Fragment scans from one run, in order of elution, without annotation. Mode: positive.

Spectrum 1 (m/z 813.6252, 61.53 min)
mz | I
:--- | :---
184.0400 | 100
185.0100 | 11
628.7149 | 3
629.7722 | 7
752.7084 | 8
753.6966 | 44
754.6769 | 12
794.8678 | 5
795.9454 | 6

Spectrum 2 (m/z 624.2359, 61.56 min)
mz | I
:--- | :---
147.0659 | 6
149.0451 | 34
167.0558 | 6
207.0328 | 11
209.0119 | 3
221.0848 | 100
225.0434 | 55
227.0225 | 2
239.0954 | 39
281.0516 | 27
295.1035 | 56
299.0622 | 24
313.1143 | 7
341.0181 | 3
355.0708 | 10
359.0290 | 3
369.1224 | 24

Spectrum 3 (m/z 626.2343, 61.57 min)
mz | I
:--- | :---
147.0659 | 10
149.0451 | 54
150.0439 | 6
151.0418 | 12
167.0557 | 10
207.0327 | 12
209.0282 | 6
221.0847 | 100
222.0853 | 28
223.0812 | 40
225.0433 | 73
226.0434 | 21
227.0396 | 29
239.0953 | 40
240.0962 | 13
241.0921 | 15
281.0514 | 21
282.0514 | 10
283.0485 | 16
295.1034 | 25
296.1050 | 11
297.1009 | 20
299.0622 | 20
300.0627 | 9
301.0593 | 17
355.0700 | 5
357.0680 | 8
371.1211 | 8

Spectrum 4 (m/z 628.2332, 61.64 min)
mz | I
:--- | :---
221.1013 | 18
222.0806 | 12
223.0792 | 28
224.0794 | 7
225.1346 | 7
239.0213 | 5
241.1724 | 5
269.2469 | 12
287.2550 | 7
295.1295 | 12
296.1719 | 11
297.1295 | 33
298.1248 | 11
299.1377 | 9
341.3779 | 100
342.3510 | 21
343.3052 | 6
369.2047 | 5
370.1709 | 9
371.1873 | 29
372.1745 | 15
373.1877 | 19
445.2199 | 9
446.2908 | 5
447.1754 | 10
521.3198 | 6
610.3928 | 18
611.2848 | 61

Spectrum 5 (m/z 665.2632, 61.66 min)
mz | I
:--- | :---
288.2385 | 2
342.3635 | 7
343.2910 | 8
344.3935 | 4
552.4227 | 9
553.4210 | 15
566.6445 | 2
607.5616 | 7
608.5057 | 31
609.4669 | 100
617.7611 | 6
630.7314 | 8
646.7567 | 12
647.6896 | 19
648.6294 | 30

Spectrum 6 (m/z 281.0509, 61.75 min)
mz | I
:--- | :---
86.9682 | 2
123.0533 | 4
135.1301 | 5
147.0390 | 2
153.0972 | 6
177.1942 | 4
203.1125 | 4
211.2318 | 6
221.2080 | 17
223.1230 | 7
225.1163 | 7
235.2936 | 20
239.1884 | 3
245.3016 | 10
246.0573 | 3
263.2896 | 100
264.2231 | 9
267.1516 | 9
269.0044 | 6

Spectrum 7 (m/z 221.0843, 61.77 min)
mz | I
:--- | :---
117.1067 | 19
118.1218 | 14
120.0907 | 21
123.0146 | 9
147.1051 | 36
150.1781 | 20
165.1897 | 10
179.2279 | 8
193.2364 | 95
203.2156 | 100
204.1852 | 41
207.1510 | 27
212.0905 | 29

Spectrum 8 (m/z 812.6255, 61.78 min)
mz | I
:--- | :---
184.0067 | 43
185.0066 | 2
627.6843 | 4
628.6717 | 18
629.6618 | 6
751.7587 | 11
752.6638 | 100
753.6368 | 30
793.7895 | 3
794.7821 | 3

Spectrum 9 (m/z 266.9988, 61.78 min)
mz | I
:--- | :---
223.9785 | 23
224.9791 | 100

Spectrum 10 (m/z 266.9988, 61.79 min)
mz | I
:--- | :---
95.0192 | 3
111.0574 | 6
123.1324 | 8
125.0294 | 2
137.0284 | 2
139.1797 | 19
140.9656 | 4
151.1502 | 15
152.1214 | 5
155.0503 | 13
165.1920 | 4
167.1004 | 7
168.9205 | 37
179.1043 | 11
182.1976 | 3
183.1250 | 2
189.0641 | 3
206.0155 | 6
207.1847 | 25
208.2519 | 7
209.2163 | 7
210.2418 | 6
211.2217 | 27
221.2219 | 12
225.1856 | 2
249.2131 | 100
250.2545 | 7

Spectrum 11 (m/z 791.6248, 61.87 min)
mz | I
:--- | :---
124.9998 | 4
184.0735 | 100
185.0771 | 34
186.0779 | 22
187.0816 | 3

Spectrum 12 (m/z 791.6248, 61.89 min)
mz | I
:--- | :---
184.0297 | 100
185.0181 | 28
186.0219 | 14
731.7951 | 2
747.6700 | 3

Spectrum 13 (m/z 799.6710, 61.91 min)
mz | I
:--- | :---
183.9861 | 100
184.9850 | 3
657.6563 | 3
658.7006 | 19
739.6360 | 4
740.6101 | 3
781.8041 | 18

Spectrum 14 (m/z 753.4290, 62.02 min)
mz | I
:--- | :---
163.9603 | 3
361.4111 | 8
362.3351 | 8
364.3058 | 6
365.3594 | 6
389.3948 | 5
390.3946 | 4
392.3380 | 46
393.3434 | 35
414.3888 | 12
415.4462 | 2
459.3483 | 5
589.7617 | 4
590.7341 | 3
606.6045 | 7
607.7017 | 3
611.7827 | 6
612.7295 | 7
627.7133 | 12
628.6464 | 97
629.6489 | 49
668.7482 | 5
693.6075 | 5
694.6442 | 9
709.6000 | 100
710.6428 | 54
734.6511 | 11
735.6733 | 15

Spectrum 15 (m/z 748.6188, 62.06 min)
mz | I
:--- | :---
184.0100 | 100
185.0163 | 19
186.0755 | 5
364.3379 | 2
607.6865 | 16
624.6732 | 4

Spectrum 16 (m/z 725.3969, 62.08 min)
mz | I
:--- | :---
340.1084 | 27
351.4283 | 100
707.3452 | 6
708.5190 | 35

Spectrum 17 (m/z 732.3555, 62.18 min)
mz | I
:--- | :---
184.0201 | 71
339.3704 | 4
340.3648 | 6
392.3900 | 18
393.3718 | 22
394.3809 | 7
591.6786 | 100
713.7367 | 7
714.7344 | 7

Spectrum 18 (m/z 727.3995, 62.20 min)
mz | I
:--- | :---
181.0959 | 4
221.1942 | 6
226.2153 | 3
235.1851 | 3
293.2208 | 4
333.3797 | 30
334.3901 | 12
340.0165 | 16
341.0418 | 14
342.1066 | 25
350.2591 | 3
351.3763 | 100
352.3652 | 52
388.3137 | 3
454.5417 | 7
482.6978 | 7
552.7316 | 10
585.5440 | 4
596.9661 | 12
602.6002 | 3
603.5510 | 19
615.7831 | 3
667.5215 | 6
668.6982 | 30
670.5234 | 3
674.5374 | 9
709.6057 | 40
710.4260 | 67

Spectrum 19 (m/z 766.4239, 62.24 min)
mz | I
:--- | :---
124.9999 | 2
146.9820 | 7
184.0736 | 100
185.0772 | 25
186.0779 | 21
187.0815 | 4
264.2689 | 10
561.5273 | 2
625.5171 | 2
707.4983 | 5

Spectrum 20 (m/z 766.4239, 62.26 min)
mz | I
:--- | :---
183.9984 | 33
185.0309 | 10
186.0321 | 13
264.3241 | 9
378.3366 | 9
389.4125 | 7
406.3497 | 3
526.4418 | 3
581.7548 | 3
583.5957 | 5
586.7452 | 14
611.7341 | 2
625.6496 | 54
641.7728 | 2
668.7009 | 9
706.8128 | 5
707.6290 | 100
723.6011 | 10
748.6000 | 12
749.5824 | 7

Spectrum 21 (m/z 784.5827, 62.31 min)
mz | I
:--- | :---
183.9850 | 12
483.4510 | 3
511.4487 | 3
579.6357 | 3
600.6044 | 3
601.6202 | 19
643.6858 | 6
724.7783 | 15
725.6011 | 100

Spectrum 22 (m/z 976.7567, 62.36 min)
mz | I
:--- | :---
398.4906 | 2
617.0178 | 3
625.9181 | 4
632.8117 | 3
633.8790 | 21
634.8443 | 31
652.9150 | 9
659.8290 | 2
692.4354 | 2
794.1891 | 3
794.8169 | 3
797.0161 | 4
810.8353 | 4
812.9246 | 3
818.8181 | 3
836.9171 | 3
887.4344 | 3
891.7559 | 2
894.8693 | 2
916.9125 | 4
917.8344 | 2
958.9084 | 100

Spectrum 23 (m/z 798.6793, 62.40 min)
mz | I
:--- | :---
184.0493 | 59
185.0224 | 10
591.8063 | 2
615.7842 | 3
618.7665 | 24
636.8946 | 3
656.8272 | 4
657.7514 | 44
675.7034 | 2
738.6891 | 9
739.6890 | 20
754.5682 | 4
755.6465 | 9
780.8095 | 100
781.6661 | 3

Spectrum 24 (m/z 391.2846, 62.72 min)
mz | I
:--- | :---
113.0801 | 26
149.0030 | 100
166.9727 | 23
261.1824 | 13
279.1477 | 90
373.3615 | 3

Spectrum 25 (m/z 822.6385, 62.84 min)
mz | I
:--- | :---
184.0224 | 100
639.7944 | 7
681.8157 | 10
762.7585 | 10
763.7331 | 59
779.7353 | 11

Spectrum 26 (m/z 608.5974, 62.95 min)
mz | I
:--- | :---
253.2827 | 2
357.4234 | 2
463.6723 | 2
496.5459 | 3
521.7305 | 2
545.6522 | 4
548.6071 | 4
549.6677 | 3
551.6508 | 6
552.4662 | 49
562.7755 | 2
563.8347 | 4
573.6444 | 5
589.8414 | 4
590.7705 | 100
591.6699 | 52

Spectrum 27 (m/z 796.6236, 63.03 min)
mz | I
:--- | :---
184.0451 | 100
264.3257 | 3
265.2846 | 3
435.5065 | 3
613.7088 | 8
614.7659 | 2
615.8035 | 9
616.7913 | 3
633.9051 | 3
641.8083 | 5
655.7216 | 27
736.7253 | 36
737.7208 | 40
753.7159 | 10
778.8935 | 2

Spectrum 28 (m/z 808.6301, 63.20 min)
mz | I
:--- | :---
95.0854 | 2
121.1012 | 2
146.9819 | 14
184.0735 | 86
294.3155 | 4
392.2926 | 18
417.3364 | 100
603.5342 | 8
624.5674 | 4
625.5151 | 21
748.5651 | 4
749.5020 | 11

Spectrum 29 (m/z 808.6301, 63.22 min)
mz | I
:--- | :---
184.0341 | 6
294.3398 | 4
392.3419 | 100
417.3879 | 51
540.5065 | 2
625.6238 | 14
667.7283 | 14
748.8810 | 12
749.6547 | 52
750.6577 | 3
790.7728 | 12

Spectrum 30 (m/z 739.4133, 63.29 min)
mz | I
:--- | :---
181.1713 | 2
277.2813 | 2
340.0966 | 30
352.3253 | 3
365.3525 | 100
370.4312 | 81
378.3451 | 2
399.3183 | 3
434.4166 | 2
594.8480 | 2
598.6226 | 3
604.2436 | 2
608.7324 | 10
614.6809 | 6
615.5767 | 10
619.6224 | 3
622.7044 | 3
641.9943 | 2
679.5577 | 6
680.5399 | 3
681.6297 | 3
683.6535 | 5
697.7482 | 2
704.5875 | 3
720.8391 | 10
721.7616 | 18
722.4379 | 25

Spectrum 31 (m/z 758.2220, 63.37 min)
mz | I
:--- | :---
125.0001 | 3
147.0659 | 12
149.0450 | 75
167.0556 | 13
184.0736 | 96
207.0326 | 8
221.0847 | 52
223.0639 | 5
225.0433 | 39
239.0954 | 21
266.9998 | 5
281.0515 | 100
285.0100 | 18
295.1034 | 3
299.0621 | 91
324.9864 | 3
326.9661 | 12
341.0182 | 71
344.9770 | 25
355.0706 | 49
359.0289 | 76
400.9855 | 6
415.0373 | 62
418.9944 | 3
429.0890 | 16
460.9531 | 3
475.0032 | 8
503.1092 | 4

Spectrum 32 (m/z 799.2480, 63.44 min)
mz | I
:--- | :---
183.9963 | 100
185.0350 | 5
264.2887 | 6
265.2637 | 7
266.2509 | 5
615.6896 | 4
616.7634 | 9
617.7755 | 8
618.6994 | 11
619.7347 | 3
635.7119 | 2
636.7808 | 3
657.7511 | 6
739.6068 | 13
740.6727 | 4
780.8076 | 3
781.8433 | 9

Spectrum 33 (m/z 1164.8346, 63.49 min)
mz | I
:--- | :---
264.2213 | 11
447.1593 | 10
498.5181 | 18
519.7684 | 17
525.5334 | 36
551.5275 | 12
574.8759 | 11
581.7964 | 14
582.4684 | 13
588.2981 | 12
660.7599 | 35
678.9852 | 10
780.5941 | 13
782.8362 | 14
795.7666 | 20
806.9016 | 12
822.9266 | 9
844.8000 | 24
916.8780 | 15
984.9254 | 22
1010.2176 | 20
1033.3522 | 30
1104.8173 | 26
1109.9447 | 10
1118.9410 | 19
1121.3615 | 19
1146.1602 | 25
1147.1869 | 100

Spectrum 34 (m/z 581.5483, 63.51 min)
mz | I
:--- | :---
239.1275 | 9
240.1965 | 4
257.2248 | 4
267.2310 | 6
268.2800 | 4
296.2748 | 4
313.2580 | 67
339.2322 | 4
562.9055 | 14
563.6334 | 100
564.6186 | 3

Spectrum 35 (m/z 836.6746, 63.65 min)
mz | I
:--- | :---
146.9820 | 19
184.0736 | 51
631.5623 | 6
652.6003 | 18
653.6072 | 100
776.5933 | 11
777.4596 | 2
777.5995 | 88
836.6865 | 46

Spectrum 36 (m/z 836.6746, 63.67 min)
mz | I
:--- | :---
653.6835 | 9
776.8412 | 18
777.7087 | 100

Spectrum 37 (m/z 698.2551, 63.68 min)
mz | I
:--- | :---
147.0659 | 8
149.0451 | 51
167.0557 | 9
207.0328 | 13
209.0119 | 5
221.0848 | 100
225.0434 | 68
239.0954 | 40
281.0516 | 37
295.1035 | 35
299.0623 | 35
313.1142 | 5
341.0182 | 2
355.0707 | 10
359.0293 | 2
369.1224 | 16

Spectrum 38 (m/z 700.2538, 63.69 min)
mz | I
:--- | :---
147.0657 | 11
149.0450 | 67
150.0439 | 7
151.0415 | 12
167.0556 | 11
207.0323 | 17
221.0845 | 100
222.0850 | 28
223.0812 | 32
225.0432 | 76
226.0432 | 19
227.0393 | 24
239.0951 | 43
240.0956 | 11
241.0918 | 13
281.0513 | 32
282.0515 | 12
283.0485 | 18
295.1032 | 29
296.1040 | 13
297.1013 | 16
299.0620 | 29
300.0622 | 13
301.0590 | 17
355.0699 | 6
357.0680 | 7
369.1223 | 9
371.1201 | 11

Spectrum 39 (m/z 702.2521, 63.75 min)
mz | I
:--- | :---
149.0450 | 75
150.0441 | 17
151.0417 | 34
167.0555 | 11
207.0333 | 12
209.0282 | 11
221.0847 | 100
222.0851 | 49
223.0812 | 79
224.0814 | 13
225.0433 | 74
226.0435 | 33
227.0398 | 65
239.0953 | 38
240.0964 | 19
241.0919 | 31
281.0511 | 21
282.0519 | 18
283.0487 | 38
284.0481 | 13
295.1036 | 19
296.1033 | 13
297.1012 | 34
299.0625 | 22
300.0620 | 16
301.0594 | 36
302.0598 | 13
371.1194 | 14

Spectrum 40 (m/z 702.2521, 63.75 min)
mz | I
:--- | :---
207.1269 | 8
209.0390 | 10
221.0863 | 47
222.0883 | 29
223.0914 | 56
224.0446 | 15
225.0725 | 21
227.0481 | 13
239.0909 | 7
240.0618 | 6
241.1290 | 11
283.1113 | 9
295.1420 | 38
296.1251 | 37
297.1532 | 72
298.1607 | 22
299.1661 | 19
301.1818 | 7
369.1742 | 22
370.2151 | 41
371.1824 | 93
372.2010 | 44
373.2050 | 39
445.2608 | 16
446.2716 | 10
447.2780 | 13
683.6221 | 8
685.1526 | 100

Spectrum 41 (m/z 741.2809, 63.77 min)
mz | I
:--- | :---
370.4325 | 100
372.3514 | 5
467.4517 | 5
480.9787 | 6
499.6019 | 6
535.7849 | 5
557.7185 | 8
573.9697 | 5
599.5887 | 23
600.4811 | 32
609.8067 | 22
624.9343 | 11
639.9301 | 6
665.7639 | 7
667.5977 | 11
679.0129 | 18
681.7444 | 61
682.7380 | 38
683.9318 | 11
697.6288 | 8
698.5513 | 8
699.6995 | 5
709.7067 | 13
714.7100 | 5
722.6509 | 35
723.5805 | 49
724.8372 | 9
732.6552 | 26

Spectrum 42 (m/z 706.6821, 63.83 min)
mz | I
:--- | :---
184.0107 | 89
373.1178 | 2
407.3072 | 6
409.3986 | 7
453.2807 | 7
454.3044 | 4
565.7363 | 12
579.4971 | 39
580.4537 | 100
581.6111 | 3
601.5054 | 16
605.8648 | 2
629.8167 | 3
630.7119 | 40
631.5082 | 2
632.6802 | 2
646.0482 | 3
646.9642 | 5
648.6968 | 67
649.5558 | 3
659.8297 | 3
661.7684 | 2
670.7703 | 2
671.7408 | 3
688.6264 | 26
689.8015 | 13
698.7016 | 2

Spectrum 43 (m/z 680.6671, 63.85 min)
mz | I
:--- | :---
167.1370 | 38
266.2689 | 45
283.0073 | 45
312.0065 | 35
383.3154 | 91
407.3144 | 100
495.0902 | 54
524.3864 | 42
575.5018 | 76
664.2735 | 47
670.7904 | 45

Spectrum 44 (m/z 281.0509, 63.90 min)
mz | I
:--- | :---
111.0741 | 3
115.0534 | 4
123.0720 | 3
137.0725 | 2
142.0388 | 2
149.0247 | 9
153.1843 | 3
155.1066 | 3
163.2069 | 5
164.0966 | 3
165.1532 | 8
166.1512 | 4
176.0511 | 3
181.1157 | 2
195.2123 | 8
204.1945 | 4
209.0428 | 5
236.1801 | 3
239.2080 | 10
252.2612 | 2
253.1806 | 6
263.2123 | 100

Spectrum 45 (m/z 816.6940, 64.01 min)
mz | I
:--- | :---
124.9998 | 3
184.0735 | 100
185.0770 | 22
186.0777 | 12

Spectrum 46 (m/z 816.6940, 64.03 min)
mz | I
:--- | :---
184.0102 | 100
184.9828 | 30
185.9759 | 15
631.6700 | 4
652.7538 | 4
653.8613 | 11
654.7666 | 31
675.7234 | 6
756.9590 | 3
757.6314 | 17
758.6968 | 2
773.7181 | 2
798.8643 | 29
799.8147 | 3

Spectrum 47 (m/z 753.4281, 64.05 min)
mz | I
:--- | :---
340.0312 | 22
361.4336 | 38
378.2081 | 3
379.4376 | 100
392.3759 | 5
393.4252 | 2
628.7271 | 8
697.6458 | 6
734.8550 | 3
736.3167 | 29

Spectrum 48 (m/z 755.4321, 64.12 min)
mz | I
:--- | :---
98.8542 | 18
146.9816 | 100
184.0726 | 33
279.1947 | 18
317.2030 | 18
323.8221 | 20
340.0065 | 33
341.0083 | 28
358.2440 | 21
366.3250 | 22
387.9683 | 25
431.8555 | 18
571.4706 | 82
695.4666 | 47
711.5342 | 51
736.5064 | 35

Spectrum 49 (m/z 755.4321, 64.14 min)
mz | I
:--- | :---
184.0567 | 2
250.8826 | 3
340.0035 | 18
341.1274 | 14
342.0518 | 24
361.3635 | 32
363.3853 | 25
379.3504 | 100
380.3978 | 45
381.3806 | 69
443.2844 | 3
532.6535 | 2
558.6548 | 3
571.5189 | 15
572.6027 | 8
606.5947 | 3
614.7341 | 5
624.6257 | 2
630.8619 | 3
652.7779 | 3
695.5303 | 82
696.5917 | 47
698.6469 | 5
711.5823 | 19
712.7213 | 15
736.7255 | 23
737.7770 | 33
738.4283 | 35

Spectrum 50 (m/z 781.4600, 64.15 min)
mz | I
:--- | :---
95.0851 | 4
97.0649 | 3
109.1006 | 5
120.9661 | 16
121.1011 | 4
145.9978 | 4
146.9818 | 36
164.0083 | 22
184.0734 | 100
185.0776 | 6
264.2684 | 5
335.3334 | 4
389.3044 | 11
390.3084 | 11
404.3052 | 9
404.8081 | 4
413.3107 | 13
413.8124 | 6
441.2384 | 3
575.4999 | 10
576.5050 | 7
597.4844 | 14
598.4971 | 13
617.5888 | 3
656.6250 | 3
721.4875 | 4
737.5463 | 15
738.5372 | 8

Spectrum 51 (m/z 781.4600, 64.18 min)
mz | I
:--- | :---
184.0056 | 14
294.2961 | 5
389.4148 | 24
390.3293 | 17
392.3063 | 81
393.3093 | 26
404.3492 | 4
413.2582 | 10
420.4368 | 16
421.4119 | 15
442.4319 | 4
508.5665 | 4
597.5405 | 19
598.6012 | 8
617.8160 | 4
639.7795 | 11
640.6866 | 18
656.5357 | 5
657.6922 | 3
696.7374 | 4
720.5844 | 4
721.5480 | 100
722.5551 | 60
737.6901 | 64
738.6577 | 35
746.8242 | 4
762.7836 | 13
763.7549 | 24

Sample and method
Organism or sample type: Homo sapiens
Acquired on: LTQ Orbitrap Velos
Material: primary lung fibroblasts
Method: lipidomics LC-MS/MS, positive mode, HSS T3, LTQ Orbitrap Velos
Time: 0 h
Treatment: mock infection (no virus)
Data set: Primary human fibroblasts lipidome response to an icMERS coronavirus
